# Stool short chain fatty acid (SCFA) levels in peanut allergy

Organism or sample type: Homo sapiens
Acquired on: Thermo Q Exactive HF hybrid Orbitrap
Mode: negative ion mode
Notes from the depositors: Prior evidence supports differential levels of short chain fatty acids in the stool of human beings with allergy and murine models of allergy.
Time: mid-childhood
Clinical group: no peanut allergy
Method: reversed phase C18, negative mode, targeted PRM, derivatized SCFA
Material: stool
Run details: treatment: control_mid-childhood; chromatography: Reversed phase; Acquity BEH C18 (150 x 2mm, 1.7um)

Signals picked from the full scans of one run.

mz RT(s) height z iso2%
327.8599 514 5.3e3 - -
212.9107 515 7.2e3 - -
170.9861 515 6.6e3 - -
292.0114 515 6.0e3 - -
164.8355 515 5.9e3 - -
235.8634 515 1.4e4 - -
209.9210 515 1.4e4 - -
269.0259 515 5.4e3 - -
325.9018 515 5.8e3 - -
196.9216 516 1.6e4 - -
200.9193 516 7.5e3 - -
275.9066 516 6.4e3 - -
271.0415 516 5.9e3 - -
157.0500 516 5.8e3 - -
433.8723 516 5.5e3 - -
314.8746 516 5.9e3 - -
367.0206 516 5.6e3 - -
350.8590 516 7.0e3 - -
170.9866 517 7.6e3 - -
185.0027 517 5.8e3 - -
171.1021 517 6.6e3 - -
423.0088 517 5.5e3 - -
223.2014 517 2.0e4 - -
229.0106 517 1.5e4 - -
222.9111 517 8.0e3 - -
481.0138 517 6.8e3 - -
464.1471 517 6.4e3 - -
242.8749 517 6.3e3 - -
207.8779 517 5.5e3 - -
342.0081 518 6.4e3 - -
256.8899 518 8.5e3 - -
399.9206 518 6.9e3 - -
322.8874 518 6.6e3 - -
189.8886 518 6.2e3 - -
185.0274 518 5.6e3 - -
269.8455 518 5.6e3 - -
425.0806 518 8.7e3 - -
455.0944 518 6.5e3 - -
247.0201 518 6.3e3 - -
348.1344 518 5.7e3 - -
235.9899 518 1.5e4 - -
209.9211 518 1.5e4 - -
207.9841 518 5.9e3 - -
318.8755 518 5.5e3 - -
450.1026 519 1.6e4 - -
174.9968 519 6.8e3 - -
373.1564 519 1.4e4 - -
346.1373 519 1.3e4 - -
192.8901 519 7.5e3 - -
229.9374 519 6.4e3 - -
389.0065 519 6.3e3 - -
265.8869 519 5.6e3 - -
227.9669 520 7.5e3 - -
157.0499 520 7.3e3 - -
295.0215 520 6.2e3 - -
186.8876 520 5.9e3 - -
324.8594 520 5.8e3 - -
207.8779 520 5.4e3 - -
241.1326 520 7.1e3 - -
325.0971 520 5.8e3 - -
355.0040 520 5.8e3 - -
288.9371 520 6.1e3 - -
307.8911 521 6.7e3 - -
235.9905 521 1.5e4 - -
174.9969 521 6.9e3 - -
367.0405 521 5.9e3 - -
181.0095 521 5.6e3 - -
297.0172 521 5.3e3 - -
175.9682 521 5.9e3 - -
194.8554 521 5.5e3 - -
251.1293 522 1.2e4 - -
262.8516 522 8.4e3 - -
325.9017 522 6.7e3 - -
256.9858 522 5.6e3 - -
194.9056 522 1.0e4 - -
185.0027 522 6.9e3 - -
351.0291 522 7.4e3 - -
226.9007 522 6.8e3 - -
179.0345 522 5.3e3 - -
436.8779 523 5.9e3 - -
211.9924 523 5.6e3 - -
365.8843 523 2.1e4 - -
300.9920 523 1.4e4 - -
307.8755 523 6.1e3 - -
207.8778 523 6.0e3 - -
198.0930 523 1.7e4 - -
286.9129 523 7.4e3 - -
260.9971 523 6.9e3 - -
405.0179 523 6.1e3 - -
266.9903 523 6.8e3 - -
415.0222 523 6.0e3 - -
152.9777 523 5.4e3 - -
209.9210 524 1.2e4 - -
362.9417 524 8.2e3 - -
217.1637 524 1.4e4 - -
154.8978 524 5.7e3 - -
369.0196 524 5.4e3 - -
208.0726 524 7.2e3 - -
343.9067 525 6.5e3 - -
182.9769 525 5.9e3 - -
310.9968 525 5.6e3 - -
265.8869 525 5.4e3 - -
289.9373 525 7.6e3 - -
316.9871 525 6.9e3 - -
399.9206 525 6.9e3 - -
207.9843 525 6.2e3 - -
187.0067 525 5.9e3 - -
164.0347 525 5.9e3 - -
318.8755 525 5.8e3 - -
222.8992 525 5.7e3 - -
280.0945 526 9.8e3 - -
154.9898 526 6.3e3 - -
249.0195 526 5.5e3 - -
235.9899 526 1.5e4 - -
174.9970 526 6.9e3 - -
282.9783 526 6.0e3 - -
329.0073 526 6.6e3 - -
397.0312 526 5.6e3 - -
306.9827 526 1.1e4 - -
356.1121 527 1.3e4 - -
174.9980 527 6.7e3 - -
226.9007 527 6.6e3 - -
189.8887 527 5.9e3 - -
190.9934 527 1.5e4 - -
170.9866 527 1.1e4 - -
230.9000 527 6.9e3 - -
207.8779 527 5.7e3 - -
257.9194 527 5.4e3 - -
373.1753 527 1.1e4 - -
253.1086 527 6.4e3 - -
361.0137 527 6.4e3 - -
269.0023 527 5.7e3 - -
168.9805 527 5.4e3 - -
341.1644 528 7.9e3 - -
365.7719 529 2.1e4 - -
235.9906 529 1.5e4 - -
209.9211 529 1.2e4 - -
307.8755 529 6.3e3 - -
367.7694 529 6.2e3 - -
345.0185 529 5.9e3 - -
183.0054 529 5.8e3 - -
403.8791 529 7.3e3 - -
257.0021 529 7.0e3 - -
310.9968 529 6.4e3 - -
298.8468 529 6.2e3 - -
323.9099 529 5.4e3 - -
181.9735 529 1.6e4 - -
190.9933 529 1.5e4 - -
170.9869 529 1.2e4 - -
309.9973 529 7.0e3 - -
433.0130 529 5.6e3 - -
281.0259 530 6.0e3 - -
207.0249 530 5.7e3 - -
219.0450 530 1.3e4 - -
312.9735 530 7.6e3 - -
207.8780 530 5.7e3 - -
405.0178 530 5.4e3 - -
465.2476 530 1.3e4 - -
248.0046 530 6.0e3 - -
333.0550 530 5.5e3 - -
240.9906 530 9.5e3 - -
251.0515 530 5.7e3 - -
262.9927 531 2.4e4 - -
214.9946 531 5.6e3 - -
168.0297 531 5.4e3 - -
253.0308 531 5.7e3 - -
247.0201 531 5.4e3 - -
472.1596 531 9.3e3 - -
174.9971 531 6.9e3 - -
226.9008 531 5.7e3 - -
207.9843 531 5.7e3 - -
363.0094 531 7.7e3 - -
322.9777 531 7.3e3 - -
185.0274 531 6.0e3 - -
175.9682 531 5.8e3 - -
211.8307 531 5.7e3 - -
330.8998 532 8.4e3 - -
297.0372 532 7.3e3 - -
174.9969 532 7.1e3 - -
182.9769 532 6.3e3 - -
154.9898 532 5.9e3 - -
207.8781 532 5.7e3 - -
195.0051 532 5.5e3 - -
346.9979 532 5.4e3 - -
195.0024 532 6.4e3 - -
235.0037 532 6.3e3 - -
152.9777 532 6.0e3 - -
300.9924 533 1.3e4 - -
324.1319 533 5.3e3 - -
256.8467 533 7.0e3 - -
168.9057 533 5.6e3 - -
429.8603 534 5.6e3 - -
325.0128 534 5.6e3 - -
217.1637 534 2.0e4 - -
303.0739 534 6.4e3 - -
221.8425 534 6.3e3 - -
305.0074 534 1.7e4 - -
322.8874 534 6.2e3 - -
269.0258 534 5.6e3 - -
301.0320 534 5.9e3 - -
235.8637 535 1.2e4 - -
311.0167 535 6.2e3 - -
352.9885 535 5.9e3 - -
427.0418 535 5.9e3 - -
294.0105 535 1.1e4 - -
185.0063 535 6.3e3 - -
189.8886 535 5.9e3 - -
318.8753 535 5.4e3 - -
439.0961 536 1.0e4 - -
282.9783 536 7.4e3 - -
257.9193 536 6.2e3 - -
464.1180 536 1.4e4 - -
324.1732 536 1.3e4 - -
207.9843 536 5.4e3 - -
411.0106 536 6.1e3 - -
242.8750 536 5.8e3 - -
154.8978 536 5.7e3 - -
207.0509 536 5.5e3 - -
254.9173 536 5.3e3 - -
298.8878 536 6.0e3 - -
226.9008 536 5.7e3 - -
275.9065 537 5.9e3 - -
213.0154 537 2.2e4 - -
170.9869 537 1.2e4 - -
329.0073 537 6.6e3 - -
281.0259 537 6.5e3 - -
209.9209 537 9.7e3 - -
481.0138 537 7.4e3 - -
266.9903 537 6.9e3 - -
269.0259 537 5.8e3 - -
289.9373 537 6.6e3 - -
318.8755 537 5.5e3 - -
345.0184 537 5.5e3 - -
302.0918 538 1.6e4 - -
365.0037 538 9.8e3 - -
317.8309 538 8.5e3 - -
233.9106 538 6.7e3 - -
154.0139 538 6.3e3 - -
332.9226 538 5.6e3 - -
216.1322 538 1.9e4 - -
211.8307 538 6.0e3 - -
329.1110 538 1.3e4 - -
334.1028 538 1.3e4 - -
237.1109 538 1.1e4 - -
333.8988 538 8.2e3 - -
159.1020 538 7.9e3 - -
363.0069 538 7.0e3 - -
219.0086 538 6.8e3 - -
272.9972 538 6.5e3 - -
235.0037 538 5.6e3 - -
346.9979 539 6.2e3 - -
170.9867 539 1.2e4 - -
208.0726 539 5.5e3 - -
277.0118 539 7.8e3 - -
347.0140 539 5.4e3 - -
235.9902 539 1.5e4 - -
344.1450 539 1.2e4 - -
306.9827 539 8.0e3 - -
199.0022 539 6.9e3 - -
415.0220 539 6.7e3 - -
286.9765 539 5.4e3 - -
341.1261 540 2.1e4 - -
207.9844 540 5.3e3 - -
209.9208 540 9.5e3 - -
196.8850 540 7.5e3 - -
201.1130 540 6.9e3 - -
229.9374 541 7.3e3 - -
207.0049 541 7.1e3 - -
257.1861 541 7.0e3 - -
350.8591 541 6.6e3 - -
168.9056 541 5.7e3 - -
164.0347 541 5.5e3 - -
190.9934 541 1.6e4 - -
304.9179 541 6.9e3 - -
164.8969 541 6.0e3 - -
168.0297 541 6.0e3 - -
314.8745 541 5.7e3 - -
292.9872 541 1.0e4 - -
192.8901 541 6.3e3 - -
283.0580 541 5.6e3 - -
497.2322 541 7.3e3 - -
248.0803 541 6.5e3 - -
229.9940 541 6.4e3 - -
257.9194 541 5.5e3 - -
282.9783 542 5.9e3 - -
321.9043 542 5.3e3 - -
307.8755 542 6.5e3 - -
249.0194 542 5.9e3 - -
221.8425 542 5.9e3 - -
302.9916 542 5.8e3 - -
349.0298 542 5.7e3 - -
298.8879 542 5.4e3 - -
170.9869 542 1.2e4 - -
361.0137 542 7.3e3 - -
325.9017 542 5.9e3 - -
411.0107 542 5.8e3 - -
433.0127 542 5.7e3 - -
286.9127 542 5.5e3 - -
343.0032 542 5.5e3 - -
387.0106 542 7.4e3 - -
403.0220 542 6.2e3 - -
212.9981 542 5.5e3 - -
337.1876 543 1.1e4 - -
298.9965 543 9.5e3 - -
208.0726 543 6.4e3 - -
379.0042 544 6.7e3 - -
185.0063 544 5.7e3 - -
495.0295 544 5.5e3 - -
190.9933 544 1.6e4 - -
201.9059 544 1.4e4 - -
170.9868 544 1.2e4 - -
243.9472 544 8.5e3 - -
245.0219 544 7.3e3 - -
322.8873 544 7.0e3 - -
329.0073 544 6.4e3 - -
189.8887 544 5.6e3 - -
344.9795 544 2.0e4 - -
272.9971 544 5.6e3 - -
295.0215 544 5.5e3 - -
196.8850 544 5.5e3 - -
209.9211 544 9.9e3 - -
481.0138 544 8.1e3 - -
274.9929 544 6.5e3 - -
168.9056 544 5.9e3 - -
157.0499 545 6.5e3 - -
284.9971 545 5.4e3 - -
283.9473 545 5.6e3 - -
261.0169 545 1.4e4 - -
184.0076 545 6.5e3 - -
333.0385 546 7.1e3 - -
340.2039 546 6.8e3 - -
168.9804 546 6.8e3 - -
242.8749 546 6.7e3 - -
346.9978 546 6.3e3 - -
181.0088 546 5.5e3 - -
235.0037 546 7.1e3 - -
175.9682 546 5.7e3 - -
308.1568 546 1.9e4 - -
253.1085 546 1.4e4 - -
283.1347 546 1.1e4 - -
174.9968 546 6.8e3 - -
445.0325 547 8.9e3 - -
291.1666 547 8.9e3 - -
185.0027 547 7.9e3 - -
184.8952 547 7.1e3 - -
200.9193 547 6.5e3 - -
304.9178 547 6.3e3 - -
318.9826 547 5.8e3 - -
342.0517 547 5.7e3 - -
254.9173 547 5.5e3 - -
243.1482 547 7.2e3 - -
314.8745 547 6.3e3 - -
209.9198 547 8.1e3 - -
318.8754 547 6.1e3 - -
189.8886 547 5.9e3 - -
427.0418 547 5.8e3 - -
442.1489 548 1.7e4 - -
342.0081 548 8.6e3 - -
322.9979 548 7.0e3 - -
174.9980 548 8.3e3 - -
249.0194 548 6.4e3 - -
154.8977 548 6.0e3 - -
421.0130 548 5.8e3 - -
343.9066 548 5.8e3 - -
324.1763 548 8.5e3 - -
175.9682 548 6.0e3 - -
207.8779 548 5.4e3 - -
229.9374 548 5.5e3 - -
381.2039 549 1.0e4 - -
230.9890 549 7.4e3 - -
443.0168 549 5.7e3 - -
415.1381 549 2.4e4 - -
310.9969 549 7.0e3 - -
307.8755 549 6.1e3 - -
451.1147 549 7.6e3 - -
255.0065 549 8.3e3 - -
345.0385 549 7.5e3 - -
249.9641 549 7.3e3 - -
322.8873 549 6.6e3 - -
288.9370 549 5.5e3 - -
174.9971 550 8.6e3 - -
230.9090 550 7.7e3 - -
152.0346 550 8.3e3 - -
332.9952 550 1.7e4 - -
354.0407 550 6.7e3 - -
233.9106 550 6.2e3 - -
237.1013 551 1.8e4 - -
334.9929 551 1.5e4 - -
209.9212 551 9.1e3 - -
380.9999 551 8.0e3 - -
242.8749 551 6.8e3 - -
350.0977 551 6.3e3 - -
393.0201 551 6.1e3 - -
282.1100 551 2.2e4 - -
312.9734 551 1.0e4 - -
209.0852 551 9.6e3 - -
197.0757 551 6.5e3 - -
364.8785 551 6.4e3 - -
436.8779 551 6.0e3 - -
387.0105 551 5.6e3 - -
